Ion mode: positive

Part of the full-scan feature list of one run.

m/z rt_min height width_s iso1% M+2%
676.665 17.66 2.8e1 9 - -
741.863 17.66 1.6e1 4 - -
469.929 17.67 3.6e1 5 - -
616.574 17.67 3.3e1 3 - -
215.133 17.67 2.1e1 5 - -
700.681 17.67 1.5e1 6 - -
570.580 17.67 1.5e1 5 - -
339.338 17.67 1.5e1 3 - -
590.573 17.67 4.5e1 4 - -
636.638 17.67 4.2e1 5 - -
562.519 17.67 2.8e1 5 - -
401.937 17.67 2.5e1 5 - -
537.918 17.67 2.0e1 6 - -
702.680 17.67 1.5e1 5 - -
634.620 17.68 3.7e1 3 - -
559.505 17.69 1.4e1 8 - -
484.485 17.69 1.1e1 3 - -
568.575 17.70 3.4e1 13 - -
741.885 17.70 1.9e1 4 - -
558.496 17.70 1.3e1 3 - -
503.421 17.70 1.3e1 3 - -
909.780 17.70 1.2e1 5 - -
591.546 17.71 2.4e1 5 - -
617.580 17.72 1.9e1 6 - -
229.140 17.72 1.8e1 5 - -
674.635 17.72 2.5e1 6 - -
561.512 17.72 2.0e1 5 - -
215.124 17.72 1.8e1 4 - -
555.593 17.72 1.4e1 4 - -
620.612 17.73 4.3e1 5 - -
592.588 17.73 3.7e1 5 - -
648.635 17.73 3.1e1 8 - -
556.570 17.73 1.9e1 6 - -
551.532 17.73 1.9e1 4 - -
610.458 17.73 1.9e1 4 - -
766.717 17.73 1.1e1 4 - -
608.615 17.74 4.3e1 5 - -
548.506 17.74 2.6e1 5 - -
601.545 17.74 1.7e1 4 - -
684.629 17.74 1.5e1 6 - -
611.635 17.74 1.4e1 4 - -
147.987 17.74 1.2e1 6 - -
217.103 17.75 2.3e1 5 - -
702.696 17.75 1.9e1 4 - -
686.651 17.75 1.6e1 5 - -
626.541 17.75 1.2e1 4 - -
538.532 17.76 3.5e1 5 57 -
646.631 17.76 3.4e1 6 - -
624.637 17.76 3.4e1 15 - -
562.535 17.76 3.0e1 5 - -
129.987 17.76 2.6e1 8 - -
616.579 17.76 2.6e1 6 - -
525.512 17.76 1.7e1 7 - -
149.932 17.76 1.7e1 7 - -
566.561 17.77 4.5e1 7 - -
604.573 17.77 3.8e1 5 - -
511.500 17.77 1.8e1 4 - -
273.171 17.77 3.9e1 11 - -
610.627 17.77 2.9e1 4 - -
574.524 17.78 2.2e1 3 - -
592.577 17.79 4.1e1 5 - -
649.643 17.81 3.7e1 5 - -
635.652 17.81 1.8e1 4 - -
463.813 17.82 4.2e1 3 - -
152.954 17.82 4.1e1 3 - -
637.643 17.82 2.8e1 6 - -
676.595 17.82 2.1e1 4 - -
124.958 17.83 2.6e1 5 - -
178.988 17.83 2.6e1 3 - -
215.894 17.83 2.1e1 4 - -
596.655 17.83 2.1e1 3 - -
516.733 17.84 2.5e1 4 - -
420.784 17.85 4.2e1 7 - -
108.967 17.85 1.9e1 3 - -
141.000 17.86 3.2e1 3 - -
358.822 17.87 4.4e1 3 - -
283.915 17.87 3.8e1 4 - -
146.974 17.87 2.0e1 3 - -
214.887 17.87 1.7e1 5 - -
230.878 17.87 1.5e1 4 - -
354.834 17.88 3.7e1 3 - -
293.865 17.88 3.4e1 5 - -
391.788 17.88 2.3e1 4 - -
139.470 17.88 1.7e1 4 - -
174.961 17.89 4.1e1 6 - -
434.723 17.89 2.2e1 5 - -
530.663 17.89 1.6e1 5 - -
259.884 17.90 4.2e1 4 - -
163.993 17.90 2.4e1 5 - -
422.802 17.91 2.2e1 2 - -
130.009 17.91 1.4e1 6 - -
100.011 17.91 1.2e1 5 - -
153.001 17.92 2.2e1 7 - -
404.811 17.92 1.6e1 6 - -
268.895 17.92 1.5e1 2 - -
151.952 17.93 1.7e1 4 - -
176.972 17.94 2.7e1 6 - -
146.976 17.94 2.6e1 3 - -
271.891 17.94 2.6e1 3 - -
200.996 17.94 2.2e1 3 - -
